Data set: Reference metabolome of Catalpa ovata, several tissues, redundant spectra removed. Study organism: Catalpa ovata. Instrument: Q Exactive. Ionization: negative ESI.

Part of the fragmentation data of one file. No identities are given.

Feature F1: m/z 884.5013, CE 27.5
61.9870: 100

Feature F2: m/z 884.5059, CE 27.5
61.9870: 100 / 207.1021: 5 / 277.2172: 3 / 225.1125: 3 / 397.1347: 2 / 208.1055: 2 / 71.0125: 2 / 109.0646: 2 / 80.9639: 2 / 278.2208: 2 / 89.0231: 1 / 101.0231: 1 / 163.1122: 1 / 398.1388: 1

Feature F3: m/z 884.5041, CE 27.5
61.9870: 100 / 209.1177: 8 / 277.2172: 5 / 397.1347: 3 / 71.0125: 2 / 207.1021: 2 / 225.1125: 2 / 80.9639: 2 / 89.0231: 2 / 101.0233: 2 / 227.1281: 1

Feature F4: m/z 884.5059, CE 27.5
61.9870: 100 / 207.1021: 5 / 277.2172: 3 / 225.1125: 3 / 397.1347: 2 / 208.1055: 2 / 71.0125: 2 / 109.0646: 2 / 80.9639: 2 / 278.2208: 2 / 89.0231: 1 / 101.0231: 1 / 163.1122: 1 / 398.1388: 1

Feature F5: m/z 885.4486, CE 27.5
501.3221: 100 / 663.3750: 21 / 502.3254: 14 / 483.3108: 5 / 543.3319: 4 / 439.3207: 4 / 71.0125: 3 / 664.3784: 3 / 89.0232: 2 / 61.9870: 2 / 101.0232: 2 / 209.1168: 2 / 113.0235: 1 / 121.0283: 1 / 421.3108: 1

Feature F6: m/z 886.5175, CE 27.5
61.9870: 100

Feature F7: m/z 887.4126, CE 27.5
663.3599: 100 / 843.4235: 60 / 71.0126: 43 / 101.0233: 26 / 85.0283: 17 / 664.3636: 16 / 113.0234: 16 / 89.0232: 15 / 844.4260: 13 / 73.0282: 10 / 61.9870: 9 / 83.0126: 8 / 72.9918: 5 / 95.0126: 5 / 99.0076: 5 / 119.0340: 4 / 87.0073: 4 / 137.0237: 4

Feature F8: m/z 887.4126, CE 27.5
663.3599: 100 / 843.4235: 60 / 71.0126: 43 / 101.0233: 26 / 85.0283: 17 / 664.3636: 16 / 113.0234: 16 / 89.0232: 15 / 844.4260: 13 / 73.0282: 10 / 61.9870: 9 / 83.0126: 8 / 72.9918: 5 / 95.0126: 5 / 99.0076: 5 / 119.0340: 4 / 87.0073: 4 / 137.0237: 4

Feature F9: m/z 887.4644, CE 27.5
603.3903: 100 / 665.3906: 90 / 101.0232: 76 / 71.0126: 62 / 113.0233: 43 / 707.4010: 41 / 85.0282: 40 / 161.0446: 28 / 61.9870: 27 / 73.0282: 23 / 666.3944: 19 / 604.3935: 18 / 83.0126: 15 / 89.0232: 15 / 653.3901: 10 / 99.0076: 9 / 635.3789: 8 / 708.4022: 8

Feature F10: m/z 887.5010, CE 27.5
207.1021: 100 / 281.2486: 81 / 887.5005: 60 / 397.1349: 54 / 109.0648: 31 / 225.1127: 31 / 71.0125: 28 / 89.0231: 19 / 163.1119: 18 / 101.0232: 16 / 97.0283: 12 / 415.1443: 12 / 113.0231: 11 / 379.1248: 10 / 125.0234: 9 / 282.2500: 8 / 235.0820: 8 / 61.9869: 8

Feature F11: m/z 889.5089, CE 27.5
61.9870: 100 / 293.2124: 62 / 341.2334: 60 / 889.5096: 42 / 577.3214: 23 / 253.0926: 19 / 757.5822: 18 / 455.9179: 18 / 416.3366: 17 / 494.4317: 16 / 568.8082: 16

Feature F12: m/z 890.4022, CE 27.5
61.9870: 100

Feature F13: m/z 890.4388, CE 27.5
61.9870: 100 / 504.3401: 2 / 505.3446: 2 / 506.3474: 1 / 161.0237: 1 / 890.4443: 1

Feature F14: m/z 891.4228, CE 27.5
209.1178: 100 / 223.1335: 59 / 88.9868: 52 / 397.1360: 34 / 179.0339: 33 / 161.0236: 29 / 71.0126: 26 / 201.1128: 26 / 116.9274: 25 / 135.0446: 23 / 503.3377: 17 / 89.0232: 17 / 501.3225: 15 / 145.0283: 15 / 101.0233: 12 / 133.0282: 12 / 533.2377: 12 / 85.0283: 11

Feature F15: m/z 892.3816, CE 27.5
161.0236: 100 / 116.9272: 84 / 88.9869: 81 / 135.0444: 67 / 179.0338: 61 / 62.9841: 55 / 71.0127: 53 / 209.1180: 41 / 504.3376: 38 / 503.3399: 37 / 113.0234: 34 / 96.9595: 30

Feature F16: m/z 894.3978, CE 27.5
88.9868: 100 / 161.0233: 46 / 135.0439: 32 / 179.0335: 29 / 209.1168: 29 / 133.0283: 27 / 116.9274: 24 / 71.0124: 24 / 101.0230: 21 / 89.0231: 21 / 113.0236: 19 / 96.9590: 19 / 109.0651: 18 / 503.3329: 17 / 78.9577: 13 / 339.1870: 13 / 489.1388: 12 / 218.2325: 12

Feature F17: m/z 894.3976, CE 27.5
88.9867: 100 / 179.0345: 80 / 161.0232: 65 / 135.0439: 50 / 133.0283: 47 / 85.0283: 41 / 71.0124: 38 / 209.1173: 35 / 78.9576: 27 / 116.9274: 25 / 699.4341: 21 / 72.9916: 21 / 96.9591: 21 / 137.0224: 21 / 89.0231: 20 / 113.0231: 20 / 706.4499: 20 / 366.0559: 19

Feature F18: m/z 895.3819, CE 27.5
463.0883: 100 / 300.0276: 81 / 387.1661: 41 / 301.0345: 38 / 271.0248: 35 / 71.0125: 28 / 345.1545: 18 / 101.0233: 17 / 463.2194: 14 / 255.0296: 14 / 113.0234: 14 / 85.0282: 13 / 464.0911: 13 / 89.0230: 12 / 161.0446: 12 / 73.0283: 11 / 285.0413: 11 / 99.0077: 9

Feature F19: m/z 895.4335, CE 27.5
485.3272: 100 / 101.0232: 20 / 486.3310: 17 / 467.3164: 14 / 71.0125: 12 / 73.0282: 8 / 527.3381: 7 / 203.0556: 6 / 83.0490: 5 / 255.1136: 5 / 113.0232: 4 / 83.0126: 4 / 161.0237: 4 / 161.0446: 4 / 89.0233: 3 / 85.0281: 3 / 135.0440: 3 / 179.0344: 3

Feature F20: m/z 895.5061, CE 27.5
309.2070: 100 / 307.1914: 79 / 197.1176: 76 / 289.1805: 62 / 291.1956: 39 / 87.0074: 36 / 253.0919: 29 / 71.0126: 25 / 69.9785: 22 / 209.1178: 21 / 72.9919: 19 / 255.2320: 18 / 211.1336: 15 / 397.1347: 14 / 215.1283: 13 / 245.1917: 12 / 89.0232: 11 / 111.0804: 11

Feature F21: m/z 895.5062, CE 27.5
289.1808: 100 / 309.2072: 94 / 307.1912: 87 / 197.1177: 67 / 291.1965: 40 / 253.0925: 35 / 209.1179: 24 / 245.1904: 22 / 211.1342: 15 / 111.0802: 13 / 185.1175: 12 / 71.0125: 11 / 191.1433: 10 / 263.2014: 9 / 125.0961: 9 / 169.1226: 8 / 310.2103: 8 / 101.0234: 8

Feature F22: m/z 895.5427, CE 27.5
293.2122: 100 / 323.2224: 94 / 253.0927: 26 / 291.1966: 17 / 197.1184: 11 / 275.2018: 9 / 294.2157: 8 / 324.2258: 8 / 223.1338: 7 / 195.1382: 6 / 71.0125: 6 / 89.0231: 5 / 113.0235: 4 / 101.0232: 3 / 235.0825: 3 / 273.1858: 3 / 80.9637: 2 / 181.1231: 2

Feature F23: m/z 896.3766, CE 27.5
179.0344: 100 / 161.0232: 94 / 135.0439: 57 / 71.0125: 56 / 815.3152: 45 / 487.3407: 44 / 62.9839: 35 / 209.1171: 34 / 113.0231: 33 / 121.0284: 26 / 133.0286: 25 / 101.0235: 23 / 397.1341: 23 / 718.2542: 20 / 85.0284: 19 / 485.3233: 19 / 137.0238: 18 / 416.0056: 17

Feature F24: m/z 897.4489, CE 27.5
487.3428: 100 / 503.3378: 54 / 101.0232: 38 / 71.0125: 25 / 221.0662: 22 / 73.0282: 19 / 263.0770: 19 / 488.3458: 18 / 161.0447: 17 / 305.0874: 17 / 113.0232: 12 / 203.0552: 11 / 504.3419: 10 / 83.0126: 9 / 529.3543: 7 / 85.0282: 7 / 149.0444: 7 / 485.3272: 6

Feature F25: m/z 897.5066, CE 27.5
71.0125: 100 / 255.2329: 88 / 171.1018: 51 / 397.1351: 48 / 897.4991: 48 / 207.1021: 25 / 101.0233: 23 / 89.0232: 21 / 201.1125: 17 / 861.4869: 16 / 78.9579: 15 / 225.1126: 15 / 113.0232: 12 / 199.0968: 12 / 415.1455: 10 / 125.0233: 9 / 85.0282: 8 / 379.1242: 8

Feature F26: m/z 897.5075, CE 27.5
71.0126: 100 / 255.2328: 78 / 75.0075: 77 / 171.1019: 50 / 397.1353: 50 / 897.5053: 27 / 207.1021: 19 / 101.0233: 18 / 89.0232: 17 / 225.1124: 14 / 201.1125: 14 / 861.4843: 13 / 199.0967: 12 / 415.1464: 10 / 113.0234: 9 / 85.0282: 9 / 125.0234: 8 / 87.0077: 8

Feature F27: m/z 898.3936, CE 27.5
175.0390: 100 / 161.0238: 90 / 134.0362: 86 / 160.0153: 82 / 71.0126: 82 / 101.0233: 60 / 96.9589: 53 / 179.0340: 52 / 113.0236: 51 / 135.0439: 50 / 193.0502: 48 / 133.0284: 46 / 88.9868: 46 / 145.0284: 46 / 345.1551: 42 / 85.0282: 40 / 209.1178: 38 / 89.0230: 33

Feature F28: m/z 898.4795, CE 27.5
293.2112: 100 / 397.1344: 90 / 71.0125: 74 / 207.1023: 72 / 289.1819: 50 / 75.0074: 48 / 277.2154: 47 / 80.9637: 46 / 88.9866: 44 / 78.9579: 42 / 402.3398: 41 / 88.9369: 39 / 62.9841: 35 / 142.0744: 34

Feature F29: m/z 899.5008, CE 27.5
295.2277: 100 / 223.1334: 49 / 397.1346: 23 / 195.1384: 19 / 277.2172: 14 / 71.0125: 13 / 296.2310: 11 / 415.1458: 10 / 89.0231: 10 / 101.0232: 9 / 113.0233: 5 / 205.1227: 5 / 621.2762: 5 / 224.1367: 4 / 179.0556: 4 / 125.0234: 3 / 235.0821: 3 / 179.1432: 3

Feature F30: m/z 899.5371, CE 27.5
293.2119: 100 / 327.2179: 58 / 171.1016: 29 / 253.0928: 24 / 397.1351: 19 / 71.0126: 17 / 529.3521: 16 / 207.1020: 14 / 85.0282: 14 / 225.1127: 13 / 89.0232: 12 / 211.1335: 12 / 80.9639: 11 / 563.3074: 10 / 294.2158: 10 / 101.0232: 10 / 209.1176: 9 / 291.1970: 9
